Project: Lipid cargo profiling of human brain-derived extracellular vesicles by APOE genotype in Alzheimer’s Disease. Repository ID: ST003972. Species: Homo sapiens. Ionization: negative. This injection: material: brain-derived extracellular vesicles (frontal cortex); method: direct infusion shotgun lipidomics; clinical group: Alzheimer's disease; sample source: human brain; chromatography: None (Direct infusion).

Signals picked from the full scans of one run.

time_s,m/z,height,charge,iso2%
48,591.296,4.3e4,-,-
49,728.944,6.7e4,-,-
49,674.955,8.3e4,-,-
49,825.934,6.4e4,-,-
50,879.609,6.7e4,-,-
50,841.583,6.3e4,-,-
50,736.508,6.0e4,-,-
50,803.523,4.5e4,-,-
50,775.570,8.0e4,-,-
50,601.500,6.5e4,-,-
50,829.636,6.4e4,-,-
50,745.560,4.8e4,-,-
51,670.464,7.2e4,-,-
51,560.456,6.4e4,-,-
51,794.605,6.0e4,-,-
51,558.285,5.5e4,-,-
51,677.443,5.3e4,-,-
52,840.577,1.1e5,-,-
52,575.949,6.0e4,-,-
53,641.428,8.4e4,-,-
53,986.921,7.8e4,-,-
53,858.931,7.5e4,-,-
53,572.356,7.2e4,-,-
53,745.505,6.1e4,-,-
53,659.540,6.1e4,-,-
53,697.491,6.1e4,-,-
53,708.942,5.7e4,-,-
53,850.526,5.7e4,-,-
53,904.656,5.4e4,-,-
53,921.656,5.3e4,-,-
53,776.866,1.2e5,-,-
53,576.878,1.1e5,-,-
53,802.607,8.2e4,-,-
53,768.570,7.8e4,-,-
53,599.382,7.0e4,-,-
53,746.515,5.5e4,-,-
53,701.534,5.0e4,-,-
54,808.935,6.6e4,-,-
54,793.537,6.0e4,-,-
54,856.953,5.7e4,-,-
54,788.948,5.2e4,-,-
54,615.340,5.1e4,-,-
54,573.467,4.2e4,-,-
54,864.653,7.6e4,-,-
54,739.511,6.2e4,-,-
54,587.502,4.9e4,-,-
54,797.568,4.5e4,-,-
55,591.369,4.9e4,-,-
55,918.952,5.6e4,-,-
58,595.442,1.1e5,-,-
58,631.374,6.9e4,-,-
58,581.295,6.3e4,-,-
58,558.983,1.2e5,-,-
58,886.944,8.8e4,-,-
59,878.606,1.2e5,-,-
59,958.924,1.1e5,-,-
59,794.571,1.1e5,-,-
59,768.571,1.1e5,-,-
59,968.834,1.1e5,-,-
59,876.627,1.0e5,-,-
59,846.643,9.6e4,-,-
59,858.779,9.4e4,-,-
59,824.577,9.3e4,1,-
59,834.625,9.2e4,-,-
59,661.447,8.8e4,-,-
59,722.837,8.5e4,-,-
59,818.533,8.5e4,-,-
59,630.562,8.1e4,-,-
59,763.555,7.0e4,-,-
59,620.948,6.9e4,-,-
59,886.893,6.9e4,-,-
59,845.570,6.8e4,-,-
59,768.516,6.4e4,-,-
59,837.854,5.4e4,-,-
59,748.528,1.2e5,-,-
59,677.406,1.2e5,-,-
59,718.963,1.2e5,-,-
59,749.484,1.0e5,-,-
59,622.961,8.6e4,-,-
59,802.945,8.5e4,-,-
59,556.987,8.4e4,-,-
59,954.931,8.3e4,-,-
59,589.462,7.8e4,-,-
59,910.942,7.6e4,-,-
59,822.862,7.1e4,-,-
59,976.934,7.1e4,-,-
59,915.843,6.9e4,-,-
59,582.285,6.2e4,-,-
59,772.953,5.2e4,-,-
59,604.953,4.8e4,-,-
59,688.971,4.5e4,-,-
60,656.965,1.1e5,-,-
60,655.444,1.0e5,-,-
60,588.312,1.0e5,-,-
60,968.948,1.0e5,-,-
60,663.390,8.6e4,-,-
60,740.946,7.9e4,-,-
60,554.956,7.9e4,-,-
60,625.947,7.9e4,-,-
60,618.968,5.7e4,-,-
60,842.858,5.6e4,-,-
60,948.848,8.7e4,-,-
60,595.982,7.4e4,-,-
60,642.869,5.5e4,-,-
61,676.968,1.2e5,-,-
61,724.969,1.2e5,-,-
61,609.457,1.1e5,-,-
61,702.855,1.1e5,-,-
61,974.836,1.1e5,-,-
61,677.955,1.1e5,-,-
61,674.955,1.0e5,-,-
61,653.966,9.7e4,-,-
61,571.970,8.9e4,-,-
61,774.950,8.6e4,-,-
61,904.889,8.4e4,-,-
61,825.934,8.4e4,-,-
61,792.957,8.3e4,-,-
61,572.964,7.6e4,-,-
61,553.971,7.5e4,-,-
61,819.952,7.5e4,-,-
61,587.973,7.4e4,-,-
61,888.672,7.3e4,-,-
61,870.853,6.7e4,-,-
61,858.949,6.7e4,-,-
61,705.491,6.6e4,-,-
61,749.998,6.5e4,-,-
61,822.951,6.5e4,-,-
61,622.979,6.5e4,-,-
61,744.939,5.9e4,-,-
61,593.972,5.5e4,-,-
61,852.888,5.4e4,-,-
62,732.529,1.1e5,-,-
62,606.891,1.0e5,-,-
62,716.525,1.0e5,-,-
62,563.337,9.7e4,-,-
62,740.964,9.7e4,-,-
62,599.502,9.1e4,-,-
62,806.956,8.9e4,-,-
62,659.406,8.7e4,-,-
62,822.933,8.2e4,-,-
62,788.947,8.1e4,-,-
62,591.420,7.7e4,-,-
62,844.932,5.8e4,-,-
62,738.963,1.1e5,-,-
62,725.940,6.9e4,-,-
65,570.871,1.2e5,-,-
65,581.426,1.1e5,-,-
65,868.840,8.5e4,-,-
65,705.967,7.5e4,-,-
65,800.870,7.5e4,-,-
65,631.375,6.4e4,-,-
65,838.897,5.1e4,-,-
65,587.348,1.2e5,-,-
65,568.972,1.1e5,-,-
65,661.386,1.1e5,-,-
65,688.952,1.1e5,-,-
65,802.961,1.1e5,-,-
65,790.961,1.1e5,-,-
65,608.980,1.0e5,-,-
65,737.957,1.0e5,-,-
65,573.292,9.9e4,-,-
65,573.379,9.7e4,-,-
65,633.416,9.5e4,-,-
65,861.947,9.5e4,-,-
65,706.943,9.3e4,-,-
65,871.953,9.3e4,-,-
65,589.374,9.3e4,-,-
65,775.938,9.2e4,-,-
65,787.588,9.1e4,-,-
65,722.957,8.5e4,-,-
65,712.990,8.4e4,2,-
65,572.982,8.4e4,-,-
65,646.959,8.2e4,-,-
65,672.959,7.8e4,-,-
65,611.400,7.8e4,-,-
65,607.306,7.7e4,-,-
65,915.843,7.5e4,-,-
65,975.787,7.4e4,-,-
65,619.384,7.3e4,-,-
65,564.377,6.5e4,-,-
65,642.870,6.5e4,-,-
65,623.285,5.5e4,-,-
66,659.949,1.2e5,-,-
66,621.871,1.1e5,-,-
66,815.567,1.1e5,-,-
66,767.522,1.0e5,-,-
66,840.578,1.0e5,-,-
66,727.510,9.7e4,-,-
66,556.971,9.5e4,-,-
66,754.961,9.3e4,-,-
66,754.857,9.2e4,-,-
66,802.519,8.8e4,-,-
66,886.611,8.4e4,-,-
66,874.658,8.3e4,-,-
66,572.356,8.0e4,-,-
66,567.410,7.8e4,-,-
66,817.538,7.7e4,-,-
66,618.362,6.9e4,-,-
66,910.557,6.4e4,-,-
66,657.525,6.2e4,-,-
